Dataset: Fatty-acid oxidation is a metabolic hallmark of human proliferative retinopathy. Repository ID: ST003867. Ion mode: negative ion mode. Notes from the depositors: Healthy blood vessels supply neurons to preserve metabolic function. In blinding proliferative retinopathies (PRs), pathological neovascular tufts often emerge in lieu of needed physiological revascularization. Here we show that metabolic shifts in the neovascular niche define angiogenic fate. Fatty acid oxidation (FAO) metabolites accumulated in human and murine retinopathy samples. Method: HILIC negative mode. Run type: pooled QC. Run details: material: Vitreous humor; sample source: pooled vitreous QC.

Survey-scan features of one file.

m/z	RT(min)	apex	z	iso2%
292.946	13.27	3.7e6	-	-
156.001	13.27	2.9e6	-	-
271.085	13.27	2.7e6	1	3
285.101	13.27	2.5e6	1	4
292.892	13.29	5.0e6	-	-
94.981	13.30	7.8e6	-	-
141.017	13.33	2.1e6	-	-
141.017	13.35	1.9e6	-	-
94.981	13.43	7.1e6	-	-
141.017	13.43	2.0e6	-	-
94.981	13.45	6.5e6	-	-
141.017	13.45	1.9e6	-	-
155.002	13.48	4.4e7	1	4
232.979	13.48	1.6e7	-	-
141.017	13.48	3.8e6	-	-
119.035	13.48	2.8e6	-	-
271.085	13.48	2.6e6	1	3
156.001	13.48	2.3e6	-	-
141.017	13.54	2.0e6	-	-
141.017	13.56	1.9e6	-	-
141.017	13.63	1.9e6	-	-
141.017	13.74	1.8e6	-	-
141.017	13.77	1.9e6	-	-
94.981	13.80	7.6e6	-	-
141.017	13.84	1.7e6	-	-
94.981	13.87	7.9e6	-	-
94.981	13.96	7.6e6	-	-
141.017	14.04	1.9e6	-	-
248.973	14.10	2.2e6	-	-
141.017	14.10	2.0e6	-	-
76.970	14.10	1.7e6	-	-
141.017	14.14	1.8e6	-	-
94.981	14.16	8.7e6	-	-
76.970	14.16	1.7e6	-	-
94.981	14.19	9.0e6	-	-
175.043	14.26	2.3e7	-	-
76.970	14.31	1.7e6	-	-
141.017	14.42	2.0e6	-	-
94.981	14.43	6.6e6	-	-
89.024	14.43	1.8e6	-	-
94.981	14.47	6.0e6	-	-
89.024	14.51	1.9e6	-	-
141.017	14.52	2.2e6	-	-
175.043	14.58	2.5e7	-	-
141.017	14.58	2.3e6	-	-
89.024	14.58	2.0e6	-	-
141.017	14.62	2.2e6	-	-
89.024	14.62	2.1e6	-	-
141.017	14.67	2.2e6	-	-
89.024	14.70	2.1e6	-	-
89.024	14.72	2.1e6	-	-
141.017	14.73	2.3e6	-	-
255.233	14.77	5.3e6	-	-
89.024	14.77	2.2e6	-	-
89.024	14.85	2.3e6	1	-
141.017	14.87	2.2e6	-	-
248.973	14.89	1.0e7	-	-
89.024	14.93	2.3e6	-	-
141.017	14.94	2.1e6	-	-
175.043	14.96	2.4e7	-	-
89.024	14.96	2.8e6	-	-
89.024	15.03	3.7e6	-	-
175.043	15.08	2.3e7	-	-
141.017	15.13	2.0e6	-	-
141.017	15.19	2.2e6	-	-
141.017	15.21	2.0e6	-	-
175.043	15.25	2.7e7	-	-
76.970	15.25	2.0e6	-	-
76.970	15.31	2.6e6	-	-
76.970	15.34	2.8e6	-	-
94.981	15.35	7.5e6	-	-
76.970	15.36	2.9e6	-	-
141.017	15.40	1.9e6	-	-
76.970	15.44	3.4e6	-	-
90.986	15.46	1.7e6	-	-
90.986	15.49	1.9e6	-	-
90.986	15.53	2.3e6	-	-
141.017	15.53	1.7e6	-	-
76.970	15.55	3.8e6	-	-
76.970	15.58	4.0e6	-	-
141.017	15.60	1.7e6	-	-
76.970	15.61	4.3e6	-	-
123.012	15.61	3.5e6	-	-
90.986	15.66	3.0e6	-	-
123.012	15.67	4.1e6	-	-
76.970	15.68	4.3e6	-	-
175.043	15.69	3.6e7	-	-
76.970	15.69	4.6e6	-	-
123.012	15.72	4.2e6	-	-
90.986	15.72	3.3e6	-	-
76.970	15.77	4.7e6	-	-
175.043	15.78	3.4e7	-	-
76.970	15.82	4.7e6	-	-
175.043	15.82	3.4e7	-	-
123.012	15.84	5.0e6	-	-
123.012	15.88	5.0e6	-	-
90.986	15.88	3.8e6	-	-
175.043	15.88	3.7e7	-	-
76.970	15.88	5.3e6	-	-
168.963	15.88	2.7e6	-	-
141.017	15.88	1.7e6	-	-
76.970	15.92	5.2e6	-	-
123.012	15.92	5.0e6	-	-
90.986	15.95	3.7e6	-	-
123.012	15.98	5.0e6	-	-
